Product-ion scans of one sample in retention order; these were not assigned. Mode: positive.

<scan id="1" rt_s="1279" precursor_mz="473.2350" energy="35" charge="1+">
<moz>221.057 253.278 265.108 311.199 325.180 342.853 366.923 375.116 409.353 427.231 455.288</moz>
<h>1000 222 635 424 984 221 151 151 137 180 208</h>
</scan>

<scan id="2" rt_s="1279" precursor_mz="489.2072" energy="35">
<moz>149.110 236.958 359.155 471.272</moz>
<h>146 89 1000 353</h>
</scan>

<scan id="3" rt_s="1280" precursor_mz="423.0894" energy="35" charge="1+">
<moz>170.988 215.097 242.950 247.027 252.828 260.994 293.209 335.038 375.036 377.124 387.114 391.159 405.153</moz>
<h>283 45 22 566 12 1000 11 17 18 66 81 12 180</h>
</scan>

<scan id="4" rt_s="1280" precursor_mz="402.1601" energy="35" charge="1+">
<moz>162.960 177.079 272.996 320.830 321.906 338.856 339.927 357.211 366.867 384.135 385.028 385.879</moz>
<h>32 11 34 478 139 1000 189 35 32 10 65 26</h>
</scan>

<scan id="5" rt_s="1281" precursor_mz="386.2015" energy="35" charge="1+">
<moz>178.151 209.188 254.936 258.877 281.719 294.969 314.075 327.280 341.060 367.963 377.288</moz>
<h>69 75 121 176 201 1000 62 82 195 187 164</h>
</scan>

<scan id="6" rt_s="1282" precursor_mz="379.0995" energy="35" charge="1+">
<moz>247.079 248.096 264.983 277.096 289.251 301.181 313.320 319.215 333.360 349.131 360.114 361.187</moz>
<h>352 199 130 826 234 168 165 147 217 199 441 1000</h>
</scan>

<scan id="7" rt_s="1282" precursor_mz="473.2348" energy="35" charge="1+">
<moz>196.828 221.110 253.055 265.114 274.885 322.936 325.038 339.121 357.223 369.196 381.211 395.977 409.265 427.213 455.271</moz>
<h>72 563 221 249 72 90 533 81 73 127 64 73 90 779 1000</h>
</scan>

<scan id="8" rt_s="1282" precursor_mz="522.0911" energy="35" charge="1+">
<moz>273.944 346.105 348.343 351.974 360.309 373.225 374.300 391.938 433.125</moz>
<h>53 647 65 91 53 103 57 1000 44</h>
</scan>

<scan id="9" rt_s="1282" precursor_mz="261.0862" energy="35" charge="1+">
<moz>85.081 86.027 130.958 131.915 147.994 202.094 215.999 220.981 244.239</moz>
<h>26 16 957 1000 22 21 61 42 21</h>
</scan>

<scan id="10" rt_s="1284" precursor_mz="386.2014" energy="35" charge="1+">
<moz>114.971 238.003 240.231 258.854 281.831 291.798 295.164 312.134 340.733 343.097 367.278</moz>
<h>302 229 211 1000 230 174 875 427 247 140 358</h>
</scan>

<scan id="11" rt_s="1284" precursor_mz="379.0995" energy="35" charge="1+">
<moz>130.976 173.069 217.109 234.921 247.072 263.262 272.895 277.228 280.080 291.351 301.242 311.742 313.100 318.979 331.217 333.243 343.143 361.224</moz>
<h>240 82 126 138 984 126 93 251 170 126 92 103 332 104 147 239 244 1000</h>
</scan>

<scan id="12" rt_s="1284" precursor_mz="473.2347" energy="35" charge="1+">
<moz>173.072 203.091 253.254 265.143 325.148 339.137 342.900 353.268 360.983 368.930 395.408 396.036 407.882 409.503 425.220 426.130 427.274 430.692</moz>
<h>85 110 151 304 550 54 78 288 47 1000 104 91 84 104 66 47 358 97</h>
</scan>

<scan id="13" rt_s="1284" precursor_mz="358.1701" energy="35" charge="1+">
<moz>163.184 213.214 228.999 258.730 283.079 294.026 294.946 295.760 313.313 323.267 340.757</moz>
<h>31 62 34 183 34 195 1000 366 37 28 616</h>
</scan>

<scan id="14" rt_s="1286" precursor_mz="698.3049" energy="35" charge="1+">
<moz>511.214 610.637 653.156 653.977 657.395</moz>
<h>303 251 304 1000 309</h>
</scan>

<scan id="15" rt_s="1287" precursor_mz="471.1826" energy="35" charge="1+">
<moz>199.208 201.114 259.123 262.856 276.971 281.052 288.998 308.912 323.120 335.141 338.777 355.295 360.832 373.207 379.016 407.316 425.158</moz>
<h>11 12 11 57 39 16 19 10 180 13 43 13 12 13 106 33 1000</h>
</scan>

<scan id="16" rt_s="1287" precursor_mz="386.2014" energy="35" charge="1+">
<moz>114.900 209.056 254.200 273.139 295.069 311.874 313.931 323.122 340.269 342.347 358.094</moz>
<h>127 129 80 210 1000 89 118 80 319 369 128</h>
</scan>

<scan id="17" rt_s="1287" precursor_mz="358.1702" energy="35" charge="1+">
<moz>114.988 178.796 197.177 208.995 228.957 243.199 259.155 288.717 294.261 294.975 296.112 340.851 341.890</moz>
<h>43 43 32 87 39 54 28 50 280 814 446 1000 83</h>
</scan>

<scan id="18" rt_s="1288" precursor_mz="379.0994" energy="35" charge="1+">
<moz>195.001 246.927 273.019 276.136 276.949 281.869 288.685 305.303 314.832 326.054 341.198 344.229 347.778 350.199 351.375 360.718 361.387 370.423</moz>
<h>233 1000 377 157 356 183 107 367 220 246 132 208 120 145 132 620 207 132</h>
</scan>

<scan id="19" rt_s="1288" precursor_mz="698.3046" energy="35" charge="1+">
<moz>499.080 522.788 529.240 553.489 566.951 569.296 653.611 667.168 668.352 679.287</moz>
<h>851 714 1000 854 610 366 402 820 297 673</h>
</scan>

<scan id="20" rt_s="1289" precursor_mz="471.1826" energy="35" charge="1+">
<moz>263.150 276.964 289.182 323.108 335.362 336.010 341.101 379.049 388.887 393.359 395.134 425.061 453.057</moz>
<h>36 24 24 277 22 13 26 118 11 12 11 1000 22</h>
</scan>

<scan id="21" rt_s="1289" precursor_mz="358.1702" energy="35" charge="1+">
<moz>115.006 132.989 210.039 212.911 227.230 258.912 278.143 282.943 293.973 294.937 296.172 299.228 314.279 331.210 342.149</moz>
<h>87 65 78 45 111 282 52 45 353 1000 78 35 29 77 51</h>
</scan>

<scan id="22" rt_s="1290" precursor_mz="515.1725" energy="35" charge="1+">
<moz>163.075 307.068 320.975 338.329 339.029 384.359 385.133 395.848 424.885 468.962 478.558 497.321</moz>
<h>26 96 217 54 420 175 1000 32 21 524 35 43</h>
</scan>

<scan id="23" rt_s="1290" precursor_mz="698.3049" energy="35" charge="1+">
<moz>634.912</moz>
<h>1000</h>
</scan>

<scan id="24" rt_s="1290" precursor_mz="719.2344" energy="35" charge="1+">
<moz>501.011 633.272 701.151</moz>
<h>1000 490 617</h>
</scan>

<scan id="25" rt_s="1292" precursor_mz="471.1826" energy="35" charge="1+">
<moz>244.762 263.125 276.972 287.219 294.977 309.340 323.144 335.202 335.850 346.946 359.023 361.049 364.852 379.247 396.852 407.216 425.189 453.425</moz>
<h>15 64 44 11 23 14 133 24 15 11 18 16 36 83 18 43 1000 16</h>
</scan>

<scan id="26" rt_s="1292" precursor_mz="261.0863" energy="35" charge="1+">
<moz>84.867 130.877 243.114</moz>
<h>14 1000 15</h>
</scan>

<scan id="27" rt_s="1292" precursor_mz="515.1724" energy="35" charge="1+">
<moz>297.278 320.969 323.036 339.043 359.399 384.100 385.144 417.060 425.254 469.041 495.290</moz>
<h>22 48 24 219 15 89 1000 20 22 217 30</h>
</scan>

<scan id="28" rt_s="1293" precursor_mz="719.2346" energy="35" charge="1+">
<moz>453.158 500.778 616.896</moz>
<h>612 1000 677</h>
</scan>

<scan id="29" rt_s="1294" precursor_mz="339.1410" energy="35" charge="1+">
<moz>130.897 144.988 162.867 208.822 292.335 293.033 297.972 321.148</moz>
<h>1000 11 27 75 60 543 10 12</h>
</scan>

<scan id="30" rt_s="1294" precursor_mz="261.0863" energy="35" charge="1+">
<moz>84.956 130.884 243.095</moz>
<h>16 1000 12</h>
</scan>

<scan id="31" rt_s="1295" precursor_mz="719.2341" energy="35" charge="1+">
<moz>379.218 473.119 547.822 586.647 700.933</moz>
<h>639 733 1000 951 380</h>
</scan>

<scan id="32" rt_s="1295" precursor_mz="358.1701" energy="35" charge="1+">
<moz>152.076 179.941 190.218 209.993 250.201 257.903 259.842 265.270 271.139 284.071 294.364 296.165 297.054 306.846 314.136 316.210 324.019 324.922 337.165 337.924 341.787 342.819</moz>
<h>41 44 70 91 50 44 118 53 295 53 1000 307 310 44 149 245 135 975 79 115 700 879</h>
</scan>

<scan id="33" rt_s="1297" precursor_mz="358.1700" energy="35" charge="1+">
<moz>114.964 150.176 208.879 226.085 294.918 340.374 340.996</moz>
<h>53 11 79 16 1000 301 303</h>
</scan>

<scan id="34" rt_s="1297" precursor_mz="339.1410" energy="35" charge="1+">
<moz>130.961 162.893 208.839 292.354 292.994 297.963 321.220</moz>
<h>1000 21 73 62 458 38 29</h>
</scan>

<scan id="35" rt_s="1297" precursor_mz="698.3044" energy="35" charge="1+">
<moz>652.274</moz>
<h>1000</h>
</scan>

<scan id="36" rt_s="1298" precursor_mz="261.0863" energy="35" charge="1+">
<moz>84.945 130.875 171.001 243.066</moz>
<h>16 1000 12 33</h>
</scan>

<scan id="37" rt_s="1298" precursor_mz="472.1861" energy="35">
<moz>263.067 275.221 279.085 337.782 339.887 345.202 346.950 368.020 369.239 380.119 386.255 390.007 426.296 453.450 455.240</moz>
<h>64 59 49 48 38 64 48 1000 33 99 59 54 488 43 69</h>
</scan>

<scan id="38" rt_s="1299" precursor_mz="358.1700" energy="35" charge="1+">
<moz>149.962 208.895 258.173 258.851 277.059 293.149 294.338 295.005 340.139 340.835</moz>
<h>11 122 49 246 12 30 126 1000 59 619</h>
</scan>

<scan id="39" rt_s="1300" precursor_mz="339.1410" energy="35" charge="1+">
<moz>130.982 144.946 162.860 208.954 292.343 293.015 295.004 298.040 310.867 316.163 321.193</moz>
<h>1000 19 41 55 53 536 33 82 14 10 47</h>
</scan>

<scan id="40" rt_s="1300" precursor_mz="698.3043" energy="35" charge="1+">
<moz>566.105 590.214 633.019</moz>
<h>832 1000 571</h>
</scan>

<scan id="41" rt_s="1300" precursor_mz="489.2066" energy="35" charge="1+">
<moz>148.740 236.861 359.125</moz>
<h>234 308 1000</h>
</scan>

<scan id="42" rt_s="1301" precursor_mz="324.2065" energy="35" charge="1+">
<moz>212.144 268.148</moz>
<h>38 1000</h>
</scan>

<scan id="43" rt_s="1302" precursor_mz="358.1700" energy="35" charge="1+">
<moz>114.858 150.051 208.916 258.749 277.150 294.859 314.317 340.009 340.757</moz>
<h>48 19 70 259 18 1000 11 133 583</h>
</scan>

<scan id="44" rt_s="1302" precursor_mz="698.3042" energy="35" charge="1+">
<moz>592.234 607.981 623.936 634.130</moz>
<h>1000 829 729 727</h>
</scan>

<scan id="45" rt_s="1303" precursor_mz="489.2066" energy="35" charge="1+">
<moz>148.995 359.126 413.090</moz>
<h>1000 997 516</h>
</scan>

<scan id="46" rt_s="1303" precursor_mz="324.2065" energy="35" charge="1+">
<moz>212.136 268.123</moz>
<h>33 1000</h>
</scan>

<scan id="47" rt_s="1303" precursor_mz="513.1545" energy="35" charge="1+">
<moz>149.087 279.182 347.193 365.223 383.135 477.146 495.360</moz>
<h>21 59 24 96 1000 14 73</h>
</scan>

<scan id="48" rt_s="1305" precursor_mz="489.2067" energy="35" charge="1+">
<moz>149.039 351.197 359.260 471.111</moz>
<h>759 307 1000 186</h>
</scan>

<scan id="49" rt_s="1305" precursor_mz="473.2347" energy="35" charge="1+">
<moz>137.127 221.279 265.124 291.141 343.368 368.315 369.195 427.227 455.237 456.143</moz>
<h>103 74 455 83 160 1000 557 167 269 110</h>
</scan>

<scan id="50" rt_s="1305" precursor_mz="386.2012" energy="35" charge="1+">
<moz>114.991 244.960 259.942 342.993 345.944 363.440 367.147 368.959</moz>
<h>27 27 52 30 1000 161 33 44</h>
</scan>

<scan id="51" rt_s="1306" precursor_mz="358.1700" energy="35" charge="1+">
<moz>190.170 210.178 228.098 256.115 260.020 271.181 272.043 276.818 279.163 292.073 294.242 295.900 297.022 300.996 307.165 313.952 315.220 316.163 324.964 341.337 342.372 343.040</moz>
<h>68 43 112 136 167 124 39 56 36 32 818 498 272 43 78 82 49 264 422 309 259 1000</h>
</scan>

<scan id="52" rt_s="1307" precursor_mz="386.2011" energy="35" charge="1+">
<moz>178.083 257.919 258.883 273.047 277.034 294.871 298.120 344.268 358.282 365.747 367.239 368.238</moz>
<h>270 74 749 80 62 1000 255 80 156 70 93 69</h>
</scan>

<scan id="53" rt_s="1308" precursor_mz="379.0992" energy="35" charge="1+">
<moz>148.994 239.203 244.024 246.938 276.868 304.070 349.246 361.079</moz>
<h>89 103 130 445 82 91 131 1000</h>
</scan>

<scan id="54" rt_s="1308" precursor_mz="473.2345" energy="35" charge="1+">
<moz>133.035 253.309 265.224 295.038 357.174 385.131 406.669 413.508</moz>
<h>331 341 1000 137 138 83 94 148</h>
</scan>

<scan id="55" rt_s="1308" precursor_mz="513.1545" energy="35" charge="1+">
<moz>149.007 215.167 279.215 347.194 365.183 379.045 383.168 477.085 495.269</moz>
<h>13 18 65 35 135 17 1000 16 76</h>
</scan>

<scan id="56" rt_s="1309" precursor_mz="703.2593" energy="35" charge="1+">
<moz>363.202 532.300 636.042</moz>
<h>1000 625 308</h>
</scan>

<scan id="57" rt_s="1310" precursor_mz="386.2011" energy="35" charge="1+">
<moz>114.853 178.127 209.096 249.146 258.020 258.878 294.927 296.104 310.974 313.947 339.096 377.318</moz>
<h>251 102 75 62 68 388 1000 74 56 97 68 71</h>
</scan>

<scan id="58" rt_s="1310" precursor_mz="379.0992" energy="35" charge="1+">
<moz>205.842 211.024 245.187 247.001 312.718 314.050 331.060 333.315 343.406 361.161 369.433</moz>
<h>112 133 175 470 111 212 80 408 164 1000 153</h>
</scan>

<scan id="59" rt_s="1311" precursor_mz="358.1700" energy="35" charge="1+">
<moz>115.002 116.027 150.086 151.082 162.932 176.912 194.915 208.954 209.875 219.105 227.212 258.963 269.009 294.321 294.942 296.117 297.328 312.930 315.234 340.678</moz>
<h>31 13 16 40 36 14 13 68 63 11 26 202 15 118 1000 220 29 99 21 721</h>
</scan>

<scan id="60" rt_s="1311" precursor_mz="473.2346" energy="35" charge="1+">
<moz>221.088 253.198 265.141 336.949 369.312 415.404 427.223 455.137</moz>
<h>582 629 495 150 478 237 254 1000</h>
</scan>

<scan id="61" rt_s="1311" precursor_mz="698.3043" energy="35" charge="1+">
<moz>339.089 472.003 539.399</moz>
<h>1000 854 780</h>
</scan>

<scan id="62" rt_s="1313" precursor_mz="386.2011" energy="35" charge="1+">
<moz>133.141 162.939 183.030 208.997 258.763 282.347 288.967 294.947 320.913 324.053 345.063 355.745 357.436 358.335 365.131 366.368 367.896</moz>
<h>177 289 163 93 888 100 108 1000 100 68 203 101 77 108 308 180 167</h>
</scan>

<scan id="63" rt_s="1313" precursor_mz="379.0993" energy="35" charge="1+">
<moz>149.085 230.165 231.219 247.132 249.150 263.142 288.732 332.929 335.289 360.235 361.227</moz>
<h>224 88 193 581 137 219 280 257 145 74 1000</h>
</scan>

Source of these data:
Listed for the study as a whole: Petroselinum crispum, blank sample
Instrument: LTQ-FT (Thermo Fisher Scientific)
Sample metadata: organism: Petroselinum crispum; treatment: cultivation shelf grown, 15N labeled; cultivar: Paramount
Data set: LC-MS analysis of parsley
